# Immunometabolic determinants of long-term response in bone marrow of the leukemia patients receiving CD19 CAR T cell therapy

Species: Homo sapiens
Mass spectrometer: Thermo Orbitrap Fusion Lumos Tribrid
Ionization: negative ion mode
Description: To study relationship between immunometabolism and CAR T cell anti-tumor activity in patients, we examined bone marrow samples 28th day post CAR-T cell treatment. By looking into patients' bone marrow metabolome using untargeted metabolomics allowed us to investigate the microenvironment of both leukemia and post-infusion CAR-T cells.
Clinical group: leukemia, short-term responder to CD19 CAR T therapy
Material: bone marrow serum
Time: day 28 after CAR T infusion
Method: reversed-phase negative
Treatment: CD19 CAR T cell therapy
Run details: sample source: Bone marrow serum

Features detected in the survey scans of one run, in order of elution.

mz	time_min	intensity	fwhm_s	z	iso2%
301.2022	8.24	3.9e5	3	-	-
441.2134	8.24	3.2e5	5	-	-
269.0416	8.24	2.0e5	34	-	-
247.0197	8.24	1.9e5	71	-	-
255.0261	8.25	4.0e5	59	-	-
303.0269	8.25	3.4e5	67	-	-
289.1212	8.25	2.9e5	55	-	-
583.3129	8.25	2.8e5	2	-	-
329.2335	8.25	2.7e5	3	-	-
245.0489	8.26	5.9e5	4	-	-
404.2131	8.26	5.8e5	2	2	-
809.4329	8.26	2.8e5	2	-	-
145.0082	8.26	2.2e5	5	-	-
195.0072	8.26	1.9e5	16	-	-
267.1237	8.27	3.4e5	2	-	-
431.2290	8.28	2.6e5	3	-	-
116.9957	8.29	4.3e5	61	-	-
190.9935	8.29	3.6e5	67	-	-
294.9829	8.29	2.4e5	5	-	-
223.0001	8.30	1.1e6	23	-	-
192.9894	8.30	1.0e6	47	-	-
274.9952	8.30	8.1e5	69	-	-
180.9895	8.30	7.4e5	32	-	-
244.9854	8.30	6.6e5	30	-	-
663.3759	8.30	5.0e5	2	-	-
205.0093	8.30	4.9e5	28	-	-
185.0031	8.31	3.5e5	24	-	-
523.3155	8.33	3.4e5	4	-	-
273.0166	8.34	1.0e6	55	-	-
327.0988	8.34	7.5e5	2	-	-
174.9988	8.34	6.1e5	5	-	-
509.2392	8.34	4.7e5	3	-	-
385.1690	8.34	2.1e5	4	-	-
539.0171	8.34	2.0e5	31	-	-
253.0103	8.35	4.2e5	52	-	-
195.1026	8.36	1.1e6	2	-	-
261.0744	8.36	5.9e5	2	-	-
154.9926	8.36	4.3e5	53	-	-
283.0199	8.36	3.3e5	84	-	-
287.0324	8.37	4.6e5	36	-	-
627.3757	8.38	7.7e5	4	1	-
875.3547	8.38	6.4e5	2	-	-
660.1686	8.38	5.0e5	3	-	-
233.0041	8.38	4.0e5	47	-	-
443.1563	8.39	7.8e5	2	-	-
393.2648	8.39	6.9e5	2	-	-
624.3397	8.39	3.5e5	3	-	-
229.8742	8.40	1.8e5	33	-	-
220.9844	8.41	1.0e6	8	-	-
417.2135	8.41	7.5e5	3	-	-
465.2497	8.41	4.3e5	5	-	-
198.9824	8.41	3.1e5	12	-	-
571.0233	8.41	2.0e5	16	-	-
218.9884	8.42	1.3e6	11	-	-
238.9948	8.42	1.1e6	11	-	-
285.0165	8.42	4.5e5	58	-	-
178.2957	8.42	2.8e5	20	-	-
179.0125	8.42	2.1e5	38	-	-
526.2481	8.42	2.0e5	5	-	-
267.0260	8.42	1.9e5	36	-	-
553.0331	8.42	1.9e5	20	-	-
453.0393	8.42	1.8e5	7	-	-
293.0233	8.42	1.8e5	30	-	-
260.9973	8.43	8.6e5	15	-	-
265.0103	8.43	5.5e5	53	-	-
222.0485	8.43	4.1e5	2	-	-
634.3345	8.43	2.2e5	34	-	-
231.1422	8.43	1.8e5	27	-	-
315.0275	8.44	4.3e5	45	-	-
251.1278	8.44	2.3e5	5	-	-
301.0482	8.44	2.0e5	26	-	-
464.0043	8.45	1.2e6	3	-	-
506.3252	8.45	1.2e6	58	1	-
307.1189	8.45	8.6e5	2	-	-
311.0139	8.45	6.0e5	24	-	-
130.9925	8.45	4.7e5	6	-	-
441.2135	8.45	4.7e5	3	-	-
194.9880	8.45	4.6e5	32	-	-
384.0472	8.45	2.5e5	3	-	-
409.0507	8.45	2.0e5	34	-	-
173.9262	8.45	1.9e5	30	-	-
255.0063	8.46	6.1e5	45	-	-
229.0176	8.46	3.8e5	7	-	-
377.0440	8.46	2.2e5	44	-	-
234.9835	8.47	2.4e5	28	-	-
413.2187	8.47	2.4e5	2	-	-
219.8455	8.47	2.0e5	39	-	-
197.0031	8.48	6.2e5	33	-	-
583.0232	8.48	1.9e5	8	-	-
215.0512	8.49	1.1e6	3	-	-
499.2913	8.49	5.2e5	2	-	-
212.9972	8.49	4.6e5	32	-	-
169.0082	8.49	3.0e5	45	-	-
128.9966	8.49	2.3e5	78	-	-
327.2179	8.49	1.8e5	7	-	-
497.2758	8.50	1.3e6	2	-	-
186.9988	8.50	8.0e5	45	-	-
271.0007	8.50	6.5e5	77	-	-
157.0870	8.50	3.5e5	5	-	-
287.2227	8.50	3.2e5	5	-	-
